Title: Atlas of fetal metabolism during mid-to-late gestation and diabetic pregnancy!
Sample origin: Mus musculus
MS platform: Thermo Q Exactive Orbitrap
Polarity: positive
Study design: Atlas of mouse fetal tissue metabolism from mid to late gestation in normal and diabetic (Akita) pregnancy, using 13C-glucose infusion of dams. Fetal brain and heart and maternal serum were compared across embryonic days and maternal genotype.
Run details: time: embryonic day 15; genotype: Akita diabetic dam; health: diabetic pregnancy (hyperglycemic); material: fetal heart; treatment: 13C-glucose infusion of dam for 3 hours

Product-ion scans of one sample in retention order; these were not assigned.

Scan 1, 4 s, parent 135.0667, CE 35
m/z | Abundance
58.733 | 661
65.234 | 754
97.649 | 999
107.161 | 817
112.550 | 799
114.570 | 738
120.947 | 800

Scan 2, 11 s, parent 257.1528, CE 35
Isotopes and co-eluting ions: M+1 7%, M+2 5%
m/z | Abundance
212.095 | 999

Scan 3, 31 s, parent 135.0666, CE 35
m/z | Abundance
50.840 | 756
54.098 | 814
56.060 | 846
62.188 | 872
62.875 | 819
76.466 | 866
84.302 | 999
90.137 | 770

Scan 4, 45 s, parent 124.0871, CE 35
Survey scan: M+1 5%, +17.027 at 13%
m/z | Abundance
83.061 | 25
124.087 | 999

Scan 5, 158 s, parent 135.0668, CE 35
m/z | Abundance
63.427 | 999

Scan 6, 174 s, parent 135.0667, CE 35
m/z | Abundance
55.381 | 436
65.038 | 379
67.302 | 356
81.071 | 999

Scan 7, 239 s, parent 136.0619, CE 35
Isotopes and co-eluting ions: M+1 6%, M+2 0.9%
m/z | Abundance
119.035 | 12
136.062 | 999

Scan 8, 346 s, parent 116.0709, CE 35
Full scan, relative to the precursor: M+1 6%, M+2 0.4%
m/z | Abundance
70.066 | 999
116.071 | 483

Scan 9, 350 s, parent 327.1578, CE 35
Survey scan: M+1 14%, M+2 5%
m/z | Abundance
212.095 | 999

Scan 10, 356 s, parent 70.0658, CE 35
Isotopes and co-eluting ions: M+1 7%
m/z | Abundance
68.050 | 14
70.066 | 999

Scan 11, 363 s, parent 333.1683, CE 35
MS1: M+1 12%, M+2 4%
m/z | Abundance
212.095 | 999

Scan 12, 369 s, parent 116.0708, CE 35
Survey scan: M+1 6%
m/z | Abundance
70.066 | 999
116.071 | 450

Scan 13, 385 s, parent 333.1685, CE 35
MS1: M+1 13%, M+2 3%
m/z | Abundance
212.095 | 999

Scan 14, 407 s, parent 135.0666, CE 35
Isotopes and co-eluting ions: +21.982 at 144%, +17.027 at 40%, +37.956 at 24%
m/z | Abundance
64.566 | 845
65.522 | 667
90.615 | 794
91.055 | 999
112.079 | 847
119.050 | 860

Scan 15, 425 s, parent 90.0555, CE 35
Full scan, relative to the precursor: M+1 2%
m/z | Abundance
72.081 | 559
90.056 | 999

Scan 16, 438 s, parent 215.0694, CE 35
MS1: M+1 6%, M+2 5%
m/z | Abundance
90.056 | 999
126.022 | 207

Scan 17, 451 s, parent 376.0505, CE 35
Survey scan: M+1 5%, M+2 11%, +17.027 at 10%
m/z | Abundance
126.022 | 999

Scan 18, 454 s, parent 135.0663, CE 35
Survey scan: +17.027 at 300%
m/z | Abundance
63.743 | 958
70.480 | 999

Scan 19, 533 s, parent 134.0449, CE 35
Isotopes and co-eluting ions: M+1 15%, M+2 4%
m/z | Abundance
74.025 | 671
78.668 | 608
79.760 | 649
84.860 | 914
95.665 | 643
118.087 | 999

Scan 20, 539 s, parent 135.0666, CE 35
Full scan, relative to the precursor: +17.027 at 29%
m/z | Abundance
50.498 | 625
61.911 | 751
81.071 | 999
87.641 | 757
91.289 | 857
93.460 | 779
97.291 | 672
131.031 | 656

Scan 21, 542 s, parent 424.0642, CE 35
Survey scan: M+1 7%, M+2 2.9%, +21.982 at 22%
m/z | Abundance
142.026 | 999

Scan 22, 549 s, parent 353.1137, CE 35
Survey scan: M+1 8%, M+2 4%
m/z | Abundance
212.095 | 999

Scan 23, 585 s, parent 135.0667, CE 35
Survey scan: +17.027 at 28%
m/z | Abundance
50.012 | 710
52.137 | 851
58.170 | 755
58.281 | 934
58.472 | 743
70.804 | 901
80.219 | 861
86.364 | 945
88.399 | 999

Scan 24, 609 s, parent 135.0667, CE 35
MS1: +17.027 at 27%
m/z | Abundance
52.623 | 583
59.030 | 623
69.229 | 604
70.692 | 709
73.135 | 718
73.370 | 616
77.125 | 751
78.658 | 656
89.674 | 655
91.231 | 651
91.285 | 999

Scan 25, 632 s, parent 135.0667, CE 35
m/z | Abundance
50.414 | 815
52.711 | 746
53.681 | 836
54.619 | 714
74.297 | 784
91.224 | 809
91.289 | 999

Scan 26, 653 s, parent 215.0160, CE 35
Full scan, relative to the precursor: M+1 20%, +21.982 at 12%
m/z | Abundance
59.943 | 149
74.097 | 179
142.004 | 181
190.064 | 184
215.016 | 999

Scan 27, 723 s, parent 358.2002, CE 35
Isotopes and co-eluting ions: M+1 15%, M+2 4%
m/z | Abundance
212.095 | 999

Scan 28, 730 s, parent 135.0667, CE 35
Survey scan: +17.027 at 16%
m/z | Abundance
64.935 | 855
70.566 | 755
78.240 | 818
97.026 | 999
109.301 | 877

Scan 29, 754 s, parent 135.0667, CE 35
m/z | Abundance
55.612 | 557
91.288 | 999
100.295 | 577

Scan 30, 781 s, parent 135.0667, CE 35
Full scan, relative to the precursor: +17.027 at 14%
m/z | Abundance
88.251 | 559
91.055 | 999
91.288 | 890
95.699 | 591
121.477 | 606

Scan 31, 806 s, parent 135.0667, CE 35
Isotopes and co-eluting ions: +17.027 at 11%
m/z | Abundance
53.133 | 490
56.376 | 480
56.716 | 459
80.382 | 582
90.516 | 572
91.055 | 999
91.289 | 700
102.471 | 608
119.034 | 667

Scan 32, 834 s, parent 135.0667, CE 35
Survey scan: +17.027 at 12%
m/z | Abundance
57.642 | 549
59.795 | 629
64.668 | 734
65.090 | 633
68.442 | 642
69.933 | 613
81.463 | 817
86.241 | 754
87.497 | 667
91.287 | 999
100.286 | 635
100.547 | 640

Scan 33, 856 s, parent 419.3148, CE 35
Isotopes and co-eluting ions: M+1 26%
m/z | Abundance
57.071 | 194
71.086 | 719
85.102 | 468
149.023 | 999

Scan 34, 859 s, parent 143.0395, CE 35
m/z | Abundance
60.958 | 37
97.008 | 143
120.024 | 999
124.938 | 33

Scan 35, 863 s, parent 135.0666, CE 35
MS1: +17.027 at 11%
m/z | Abundance
51.396 | 440
57.454 | 410
58.603 | 494
75.345 | 500
77.089 | 589
91.286 | 999
96.885 | 450
98.427 | 511

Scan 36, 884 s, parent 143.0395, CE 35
m/z | Abundance
97.008 | 148
102.013 | 32
120.024 | 999
124.938 | 47
143.040 | 60

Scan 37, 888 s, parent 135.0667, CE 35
m/z | Abundance
69.220 | 576
76.377 | 556
78.162 | 560
91.055 | 685
91.287 | 999
97.340 | 716
127.610 | 592

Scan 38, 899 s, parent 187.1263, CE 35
m/z | Abundance
83.086 | 80
87.078 | 41
88.022 | 310
104.966 | 38
128.954 | 999
160.964 | 77
174.896 | 48
187.127 | 163

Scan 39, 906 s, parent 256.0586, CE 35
m/z | Abundance
62.028 | 43
89.060 | 241
133.086 | 131
165.799 | 46
166.975 | 191
193.134 | 999
212.033 | 529
239.139 | 704
245.093 | 46

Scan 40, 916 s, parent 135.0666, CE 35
m/z | Abundance
54.807 | 800
60.483 | 885
73.926 | 806
75.710 | 821
76.185 | 874
97.347 | 834
105.158 | 848
109.811 | 999
129.940 | 907

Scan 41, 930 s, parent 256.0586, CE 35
m/z | Abundance
73.978 | 52
89.060 | 218
117.019 | 64
133.086 | 142
166.975 | 193
193.134 | 999
212.033 | 531
212.129 | 74
221.128 | 121
239.139 | 632

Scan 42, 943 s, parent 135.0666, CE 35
m/z | Abundance
67.670 | 998
87.256 | 999
108.160 | 932

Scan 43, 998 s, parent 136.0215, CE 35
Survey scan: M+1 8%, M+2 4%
m/z | Abundance
50.085 | 34
57.321 | 39
64.600 | 32
69.909 | 30
91.284 | 47
91.289 | 67
92.297 | 42
131.490 | 36
136.022 | 999

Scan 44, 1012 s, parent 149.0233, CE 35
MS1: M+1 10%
m/z | Abundance
121.029 | 132
149.023 | 999

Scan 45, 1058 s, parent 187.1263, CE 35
m/z | Abundance
70.066 | 48
83.086 | 108
88.022 | 473
92.908 | 53
128.954 | 999
146.927 | 65
187.126 | 386

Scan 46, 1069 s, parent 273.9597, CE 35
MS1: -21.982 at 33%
m/z | Abundance
51.608 | 450
63.435 | 466
72.745 | 436
75.827 | 469
86.170 | 596
91.289 | 702
91.814 | 587
108.975 | 516
152.207 | 548
256.934 | 999

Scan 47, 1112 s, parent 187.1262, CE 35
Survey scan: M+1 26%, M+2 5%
m/z | Abundance
59.930 | 55
83.087 | 103
88.022 | 361
128.954 | 999
187.127 | 260

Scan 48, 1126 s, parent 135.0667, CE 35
m/z | Abundance
55.703 | 44
57.638 | 44
73.066 | 70
88.058 | 999
135.067 | 273

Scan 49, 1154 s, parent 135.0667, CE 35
m/z | Abundance
73.065 | 72
86.088 | 45
88.058 | 999
121.019 | 51
135.067 | 298

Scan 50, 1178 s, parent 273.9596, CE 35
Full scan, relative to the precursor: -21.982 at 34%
m/z | Abundance
133.079 | 347
230.032 | 430
232.237 | 372
256.934 | 999

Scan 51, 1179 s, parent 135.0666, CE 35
m/z | Abundance
73.065 | 45
85.005 | 44
88.058 | 999
123.992 | 47
135.067 | 347

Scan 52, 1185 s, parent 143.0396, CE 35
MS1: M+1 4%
m/z | Abundance
97.008 | 144
102.014 | 36
120.024 | 999
143.040 | 34

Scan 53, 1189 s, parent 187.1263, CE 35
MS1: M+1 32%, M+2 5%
m/z | Abundance
65.046 | 71
83.086 | 145
88.022 | 509
128.954 | 999
187.127 | 440

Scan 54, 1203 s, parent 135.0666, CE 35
m/z | Abundance
88.058 | 999
107.049 | 48
131.081 | 38
135.067 | 340

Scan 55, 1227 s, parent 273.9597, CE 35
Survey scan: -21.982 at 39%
m/z | Abundance
53.602 | 348
57.556 | 348
58.677 | 340
61.154 | 376
65.258 | 364
66.602 | 359
68.687 | 342
182.333 | 452
225.719 | 410
230.031 | 563
248.041 | 437
256.933 | 999

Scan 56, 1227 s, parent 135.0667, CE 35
m/z | Abundance
73.065 | 78
88.058 | 999
111.028 | 42
135.067 | 355

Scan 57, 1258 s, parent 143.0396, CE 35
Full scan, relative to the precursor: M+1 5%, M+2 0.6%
m/z | Abundance
97.008 | 155
120.024 | 999
143.041 | 57

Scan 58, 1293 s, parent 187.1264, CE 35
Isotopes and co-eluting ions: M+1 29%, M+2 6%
m/z | Abundance
83.086 | 210
88.022 | 957
91.985 | 121
128.954 | 999
187.127 | 427

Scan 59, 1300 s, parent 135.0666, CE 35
m/z | Abundance
68.929 | 31
73.066 | 51
88.058 | 999
135.067 | 356

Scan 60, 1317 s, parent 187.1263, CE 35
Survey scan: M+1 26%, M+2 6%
m/z | Abundance
81.071 | 85
83.086 | 123
88.022 | 646
128.954 | 999
187.127 | 349

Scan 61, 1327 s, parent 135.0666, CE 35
m/z | Abundance
88.058 | 999
102.002 | 32
102.901 | 34
135.067 | 410

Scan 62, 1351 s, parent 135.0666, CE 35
m/z | Abundance
64.645 | 33
69.472 | 31
73.065 | 79
80.682 | 32
88.058 | 999
135.067 | 255

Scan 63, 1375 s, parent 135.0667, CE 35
m/z | Abundance
50.221 | 501
53.208 | 659
62.304 | 536
82.174 | 553
91.055 | 999
91.284 | 687
111.380 | 731

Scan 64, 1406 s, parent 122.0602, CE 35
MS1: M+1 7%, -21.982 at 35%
m/z | Abundance
63.861 | 984
110.902 | 999

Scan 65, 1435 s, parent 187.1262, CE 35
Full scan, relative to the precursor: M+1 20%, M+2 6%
m/z | Abundance
67.055 | 120
73.051 | 105
83.086 | 233
88.022 | 999
187.125 | 723

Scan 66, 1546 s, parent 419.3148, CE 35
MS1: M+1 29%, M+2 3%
m/z | Abundance
57.071 | 119
71.086 | 556
85.102 | 282
149.023 | 999
